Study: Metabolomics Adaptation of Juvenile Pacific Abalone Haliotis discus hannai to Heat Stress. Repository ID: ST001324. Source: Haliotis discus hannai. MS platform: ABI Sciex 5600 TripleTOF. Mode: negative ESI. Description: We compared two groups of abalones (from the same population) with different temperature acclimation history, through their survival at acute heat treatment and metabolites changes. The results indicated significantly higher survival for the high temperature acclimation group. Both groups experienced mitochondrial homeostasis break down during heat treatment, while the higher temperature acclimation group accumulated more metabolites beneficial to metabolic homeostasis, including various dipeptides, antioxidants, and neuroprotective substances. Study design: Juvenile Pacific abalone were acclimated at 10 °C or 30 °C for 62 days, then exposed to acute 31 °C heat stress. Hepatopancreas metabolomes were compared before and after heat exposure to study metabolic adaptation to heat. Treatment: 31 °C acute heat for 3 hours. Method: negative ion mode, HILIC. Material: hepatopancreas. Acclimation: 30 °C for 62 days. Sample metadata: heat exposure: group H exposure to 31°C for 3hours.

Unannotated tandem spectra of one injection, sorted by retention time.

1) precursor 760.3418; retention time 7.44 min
#1 753.2682|100.00
#2 742.2930|100.00
#3 742.1667|50.00
#4 716.2000|50.00
#5 700.2014|50.00
#6 639.9468|42.87
#7 618.0466|42.87
#8 614.2339|42.87
#9 614.0389|42.87
#10 553.3438|42.87
#11 541.2097|42.87
#12 510.1368|42.87
#13 484.1324|42.87
#14 442.2305|42.87
#15 377.0982|42.87
#16 304.0165|42.87
#17 300.0576|42.87
#18 263.0244|42.87
#19 256.0560|50.00
#20 255.0563|42.87
#21 247.1423|42.87
#22 244.0635|42.87
#23 240.1364|42.87
#24 217.0068|42.87
#25 199.9995|42.87
#26 182.0272|42.87
#27 157.0087|42.87
#28 124.0037|42.87

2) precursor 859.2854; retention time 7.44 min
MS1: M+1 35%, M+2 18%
#1 819.1888|100.00
#2 776.7795|85.67
#3 776.6463|85.67
#4 771.4073|85.67
#5 770.0769|85.67
#6 760.8274|85.67
#7 760.4243|100.00
#8 760.3235|85.67
#9 750.2474|85.67
#10 739.6765|85.67
#11 739.1721|85.67
#12 739.0498|85.67
#13 727.6407|85.67
#14 722.8268|85.67
#15 467.0536|85.67
#16 461.1320|85.67
#17 451.7080|85.67
#18 439.0829|85.67
#19 383.1230|85.67
#20 363.1081|85.67
#21 331.1066|85.67
#22 329.0667|85.67
#23 317.1442|85.67
#24 309.1221|85.67
#25 271.1497|85.67
#26 200.9885|85.67
#27 193.0417|85.67
#28 161.0438|85.67

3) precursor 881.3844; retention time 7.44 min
#1 860.2793|16.03
#2 859.2286|100.00
#3 856.5737|32.06
#4 841.7455|16.03
#5 841.2726|32.06
#6 805.1158|13.74
#7 803.1990|13.74
#8 801.2845|13.74
#9 799.8690|13.74
#10 799.1974|13.74
#11 719.1779|16.03
#12 671.1872|13.74
#13 647.2017|13.74
#14 640.9924|13.74
#15 621.2510|13.74
#16 568.0449|13.74
#17 514.0292|13.74
#18 480.0595|13.74
#19 421.9647|13.74
#20 410.1295|13.74
#21 348.1017|13.74
#22 347.0406|13.74
#23 296.1173|13.74
#24 217.0461|13.74
#25 197.0236|13.74
#26 195.0423|13.74
#27 161.0474|13.74
#28 61.9854|13.74

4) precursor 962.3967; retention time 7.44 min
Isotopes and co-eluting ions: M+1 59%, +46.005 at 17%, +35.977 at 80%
#1 959.2678|50.00
#2 902.2106|50.00
#3 881.3289|100.00
#4 866.8124|42.86
#5 855.0361|42.86
#6 842.6019|42.86
#7 840.1806|42.86
#8 839.8588|42.86
#9 837.3195|50.00
#10 825.0798|42.86
#11 821.2213|42.86
#12 759.2854|50.00
#13 742.3964|42.86
#14 705.1671|42.86
#15 682.2567|42.86
#16 648.0493|42.86
#17 583.1117|42.86
#18 577.4516|42.86
#19 554.1805|42.86
#20 441.2470|42.86
#21 426.1202|42.86
#22 391.0609|42.86
#23 353.1118|42.86
#24 313.0805|42.86
#25 306.1889|42.86
#26 272.1271|42.86
#27 181.0729|42.86
#28 132.9932|42.86

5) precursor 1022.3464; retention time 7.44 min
#1 962.3344|100.00
#2 962.0292|50.00
#3 942.3508|100.00
#4 901.1304|42.85
#5 896.3024|42.85
#6 895.5536|42.85
#7 880.1486|42.85
#8 876.8248|42.85
#9 870.6188|42.85
#10 849.2355|42.85
#11 848.0688|42.85
#12 759.2583|42.85
#13 756.1018|42.85
#14 748.3394|42.85
#15 736.5343|42.85
#16 644.1129|42.85
#17 629.0336|42.85
#18 626.2066|42.85
#19 518.0740|42.85
#20 498.0401|42.85
#21 495.1246|42.85
#22 477.0836|50.00
#23 465.1240|42.85
#24 457.1031|42.85
#25 456.0611|42.85
#26 391.0414|42.85
#27 388.9988|42.85
#28 282.0380|42.85

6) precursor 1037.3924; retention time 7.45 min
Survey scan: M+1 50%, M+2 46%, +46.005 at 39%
#1 1022.4237|100.00
#2 942.3077|100.00
#3 917.2194|100.00
#4 903.2831|85.69
#5 903.1268|85.69
#6 878.7816|85.69
#7 877.3575|85.69
#8 876.2381|85.69
#9 831.0688|85.69
#10 815.2759|85.69
#11 779.2451|85.69
#12 711.4279|85.69
#13 626.1960|85.69
#14 615.2479|85.69
#15 527.1366|85.69
#16 495.1809|85.69
#17 480.0256|85.69
#18 476.0957|85.69
#19 466.3037|85.69
#20 399.0914|85.69
#21 331.0248|85.69
#22 322.1163|85.69
#23 314.1407|85.69
#24 289.1005|85.69
#25 240.0493|85.69
#26 194.0348|85.69
#27 186.0785|85.69
#28 71.0116|85.69

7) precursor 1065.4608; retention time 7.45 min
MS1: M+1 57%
#1 1047.2827|33.33
#2 1037.3241|100.00
#3 1005.2147|33.33
#4 945.2952|33.33
#5 936.2135|28.56
#6 927.8090|28.56
#7 917.0406|28.56
#8 913.1509|28.56
#9 912.1659|28.56
#10 891.8483|28.56
#11 889.2692|28.56
#12 887.2085|28.56
#13 863.1340|28.56
#14 862.1722|28.56
#15 801.1015|28.56
#16 746.5221|28.56
#17 644.1628|28.56
#18 601.2703|28.56
#19 561.1296|28.56
#20 434.0385|28.56
#21 404.0759|28.56
#22 401.0927|28.56
#23 311.0003|28.56
#24 291.0680|28.56
#25 227.0573|28.56
#26 197.9874|28.56
#27 179.0683|28.56
#28 113.0207|28.56

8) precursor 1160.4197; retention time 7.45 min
#1 1132.1229|85.69
#2 1118.1230|85.69
#3 1078.6575|85.69
#4 1070.2462|85.69
#5 1070.0853|85.69
#6 1065.2456|100.00
#7 1056.4392|85.69
#8 1040.2954|100.00
#9 1032.1617|85.69
#10 1019.1461|85.69
#11 968.3248|85.69
#12 934.2538|85.69
#13 901.2949|85.69
#14 831.9603|85.69
#15 809.3002|85.69
#16 738.1904|85.69
#17 526.6237|85.69
#18 490.2150|85.69
#19 351.0603|85.69
#20 349.1198|85.69
#21 193.0319|100.00
#22 96.9599|85.69
#23 85.0315|85.69

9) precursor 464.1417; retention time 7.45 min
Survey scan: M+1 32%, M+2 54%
#1 446.1510|50.00
#2 420.1212|50.00
#3 374.0906|100.00
#4 287.9041|42.86
#5 253.8027|42.86
#6 250.9518|42.86
#7 242.9665|42.86
#8 226.1113|42.86
#9 217.0436|42.86
#10 214.0910|42.86
#11 212.1216|42.86
#12 208.1391|42.86
#13 182.0629|42.86
#14 172.1113|42.86
#15 168.0464|42.86
#16 145.0544|42.86
#17 140.0130|42.86
#18 137.9867|42.86
#19 136.9948|42.86
#20 133.0237|42.86
#21 132.0240|42.86
#22 128.0355|42.86
#23 124.0112|42.86
#24 113.0235|50.00
#25 89.0244|42.86
#26 80.0501|42.86
#27 78.9599|42.86
#28 61.9864|42.86

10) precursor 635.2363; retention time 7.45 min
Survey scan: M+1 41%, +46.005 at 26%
#1 533.0662|25.00
#2 509.0317|25.00
#3 494.2109|21.42
#4 493.8767|21.42
#5 483.3278|100.00
#6 476.0641|21.42
#7 471.1219|21.42
#8 465.0715|21.42
#9 457.1653|21.42
#10 455.2023|21.42
#11 453.0281|21.42
#12 441.3346|21.42
#13 438.9289|25.00
#14 306.9855|50.00
#15 298.0884|21.42
#16 292.0824|21.42
#17 290.0876|21.42
#18 268.0434|21.42
#19 265.1408|25.00
#20 259.1387|21.42
#21 223.0639|21.42
#22 202.0693|21.42
#23 191.0587|21.42
#24 182.9932|21.42
#25 179.0473|21.42
#26 161.0381|25.00
#27 151.1009|21.42
#28 144.0795|21.42

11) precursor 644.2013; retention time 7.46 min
#1 635.1588|33.34
#2 581.3641|33.34
#3 540.1367|33.34
#4 514.0504|28.58
#5 512.1182|33.34
#6 507.0046|28.58
#7 500.1017|28.58
#8 494.0766|33.34
#9 491.1385|28.58
#10 486.0380|28.58
#11 472.1840|28.58
#12 303.0634|28.58
#13 295.0705|100.00
#14 277.0516|100.00
#15 270.0580|28.58
#16 269.1304|28.58
#17 266.0340|28.58
#18 265.1408|28.58
#19 260.0217|28.58
#20 216.0654|28.58
#21 212.0971|28.58
#22 193.0334|28.58
#23 184.0135|28.58
#24 175.0328|28.58
#25 114.0537|28.58
#26 110.9711|28.58
#27 101.0184|28.58
#28 61.9886|33.34

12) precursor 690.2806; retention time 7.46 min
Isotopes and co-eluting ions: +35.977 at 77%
#1 690.2770|50.00
#2 644.1722|50.00
#3 600.0945|42.85
#4 599.0656|42.85
#5 592.2473|42.85
#6 580.8526|42.85
#7 568.9484|42.85
#8 567.7825|42.85
#9 556.0865|42.85
#10 552.2820|42.85
#11 546.8528|42.85
#12 532.8683|42.85
#13 532.1192|42.85
#14 514.1524|50.00
#15 512.1850|100.00
#16 240.1403|42.85
#17 235.1145|42.85
#18 221.0724|42.85
#19 203.0694|42.85
#20 186.0398|42.85
#21 179.0567|50.00
#22 161.0435|42.85
#23 143.0406|42.85
#24 142.0490|50.00
#25 119.0325|100.00
#26 96.9528|42.85
#27 89.0204|50.00
#28 87.8956|42.85
